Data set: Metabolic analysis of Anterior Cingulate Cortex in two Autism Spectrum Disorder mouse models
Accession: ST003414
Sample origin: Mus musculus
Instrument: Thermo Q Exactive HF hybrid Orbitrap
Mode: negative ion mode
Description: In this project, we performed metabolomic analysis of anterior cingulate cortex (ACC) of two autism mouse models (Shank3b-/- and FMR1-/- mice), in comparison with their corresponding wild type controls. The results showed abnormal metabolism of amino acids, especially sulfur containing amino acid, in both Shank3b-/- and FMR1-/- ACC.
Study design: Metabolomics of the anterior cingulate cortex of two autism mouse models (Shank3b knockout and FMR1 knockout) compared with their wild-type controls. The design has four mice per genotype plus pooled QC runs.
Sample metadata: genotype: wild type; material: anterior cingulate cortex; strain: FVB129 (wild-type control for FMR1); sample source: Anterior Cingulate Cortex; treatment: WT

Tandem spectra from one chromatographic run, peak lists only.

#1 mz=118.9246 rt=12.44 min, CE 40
99.926/2  101.924/4
101.930/1  118.925/100

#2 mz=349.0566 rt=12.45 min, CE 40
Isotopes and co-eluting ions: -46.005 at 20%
61.521/91  62.698/100
146.745/93  271.440/90
340.311/89

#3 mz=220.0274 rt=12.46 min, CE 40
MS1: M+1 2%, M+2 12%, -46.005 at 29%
60.007/1  65.049/1
86.011/2  87.007/2
88.006/4  89.002/8
117.929/2  118.925/2
132.014/1  142.925/2
143.925/5  175.952/2
176.021/2  179.855/1
202.016/3  202.852/2
220.027/100

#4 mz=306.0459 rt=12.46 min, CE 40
56.030/11  73.964/11
92.041/10  130.018/18
131.014/25  174.024/94
175.021/87  262.038/19
288.034/100  306.044/25

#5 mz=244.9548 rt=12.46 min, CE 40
142.925/100  143.926/9
244.955/50

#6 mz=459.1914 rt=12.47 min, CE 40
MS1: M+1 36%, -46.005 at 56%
154.947/100  194.172/74
276.184/79  318.660/78

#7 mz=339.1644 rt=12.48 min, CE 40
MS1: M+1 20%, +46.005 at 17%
63.660/5  72.788/5
90.732/5  100.315/5
169.265/6  183.013/47
282.553/5  289.503/5
339.164/100

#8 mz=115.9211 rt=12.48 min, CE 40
99.926/40  100.926/1
115.921/100

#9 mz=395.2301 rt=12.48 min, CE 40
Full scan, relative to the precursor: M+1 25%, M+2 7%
59.014/100  100.909/33
344.756/28  350.397/28

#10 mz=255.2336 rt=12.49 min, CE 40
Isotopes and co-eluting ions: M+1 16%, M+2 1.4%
63.808/1  255.234/100

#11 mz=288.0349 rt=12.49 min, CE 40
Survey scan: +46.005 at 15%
86.898/10  99.053/10
142.925/18  288.036/100

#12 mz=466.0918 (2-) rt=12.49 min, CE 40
89.056/65  121.030/100
178.026/84  295.917/72
676.931/82

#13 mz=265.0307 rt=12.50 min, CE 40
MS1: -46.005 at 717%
131.014/18  133.010/100
142.926/8  221.024/27
247.021/7  265.032/24

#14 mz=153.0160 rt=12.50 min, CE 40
61.352/6  133.010/100
148.503/6  153.017/22

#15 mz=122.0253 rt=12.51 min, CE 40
66.035/36  94.030/100
122.025/69

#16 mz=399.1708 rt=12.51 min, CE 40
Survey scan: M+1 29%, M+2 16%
149.145/3  154.948/100
172.958/8  199.852/3
213.213/3  381.162/5
399.170/9

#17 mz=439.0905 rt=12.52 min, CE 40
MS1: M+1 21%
99.926/63  255.043/43
266.259/55  352.771/51
439.091/100

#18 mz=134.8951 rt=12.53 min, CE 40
99.926/5  117.919/1
134.895/100

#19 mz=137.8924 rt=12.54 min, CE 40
50.257/11  53.814/10
58.497/12  63.354/10
97.819/10  101.152/14
124.778/12  135.967/10
137.892/100

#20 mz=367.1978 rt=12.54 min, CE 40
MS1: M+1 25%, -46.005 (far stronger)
86.566/85  89.404/84
98.572/70  106.497/82
194.300/97  195.274/83
207.343/94  251.305/100
344.582/90

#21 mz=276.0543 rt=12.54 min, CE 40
111.996/8  116.880/7
130.017/90  131.014/100
142.925/16  143.925/13
144.033/31  145.029/44
232.048/39  233.044/11
244.030/10  258.046/11
261.861/10  276.055/46

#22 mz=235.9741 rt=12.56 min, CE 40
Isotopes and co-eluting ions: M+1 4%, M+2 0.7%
59.014/100  191.984/8
208.951/3  235.974/5

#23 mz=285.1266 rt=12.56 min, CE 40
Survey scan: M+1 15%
78.959/100  243.946/4
285.127/9

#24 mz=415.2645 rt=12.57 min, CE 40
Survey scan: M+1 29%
120.013/100  138.982/39
149.152/41  259.110/41
302.296/49

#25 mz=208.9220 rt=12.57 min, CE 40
52.219/12  61.301/13
118.195/16  153.327/11
165.769/13  178.911/100
208.922/29

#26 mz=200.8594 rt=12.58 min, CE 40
99.926/100  100.926/3
200.860/70

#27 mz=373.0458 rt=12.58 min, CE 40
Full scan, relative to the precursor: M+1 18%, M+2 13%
80.963/22  85.972/20
125.101/22  208.978/39
225.007/50  357.015/100

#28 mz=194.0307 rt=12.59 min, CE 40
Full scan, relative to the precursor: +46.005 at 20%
59.014/99  122.419/75
129.957/71  130.018/100
184.727/80

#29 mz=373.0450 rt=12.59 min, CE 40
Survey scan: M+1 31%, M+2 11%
59.014/20  85.899/19
176.851/20  208.977/43
225.008/38  302.286/19
357.016/100  373.047/28

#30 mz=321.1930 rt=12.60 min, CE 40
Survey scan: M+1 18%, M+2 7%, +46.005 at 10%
74.991/3  76.970/42
79.068/1  94.981/9
131.015/1  134.994/4
136.974/3  142.925/3
150.989/9  152.969/2
175.021/2  226.875/2
287.150/7  302.296/2
303.182/44  305.161/6
321.193/100

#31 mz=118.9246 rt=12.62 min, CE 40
65.939/1  99.926/2
101.924/4  101.949/1
102.930/1  116.128/1
118.925/100

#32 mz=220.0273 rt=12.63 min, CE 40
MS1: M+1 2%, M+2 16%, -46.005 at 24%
87.007/2  88.006/4
89.003/9  117.929/5
118.926/2  143.925/6
175.952/2  202.017/3
202.850/4  220.027/100

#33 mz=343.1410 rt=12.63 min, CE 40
73.080/20  99.925/25
141.928/53  142.925/100
177.903/22  207.977/20
302.288/43  314.313/21
343.140/59

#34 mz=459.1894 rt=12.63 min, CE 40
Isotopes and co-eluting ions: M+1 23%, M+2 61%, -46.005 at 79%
88.758/70  88.808/78
89.731/71  154.947/100
157.366/71  308.672/74
317.448/76

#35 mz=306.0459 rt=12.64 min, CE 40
130.018/15  131.014/27
174.025/82  175.021/84
244.028/14  262.038/15
288.035/100  289.029/10
302.298/9  306.046/32

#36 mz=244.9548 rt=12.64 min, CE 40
142.925/100  143.925/8
244.955/46

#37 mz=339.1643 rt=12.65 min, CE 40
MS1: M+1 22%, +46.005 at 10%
62.913/4  164.033/4
183.012/49  208.826/4
302.278/9  302.314/4
339.165/100

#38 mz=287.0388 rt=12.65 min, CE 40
63.944/13  142.926/45
181.003/15  287.040/100

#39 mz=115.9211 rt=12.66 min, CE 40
99.926/40  115.921/100

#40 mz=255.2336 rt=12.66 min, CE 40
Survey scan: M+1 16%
255.170/1  255.202/3
255.234/100  255.314/1
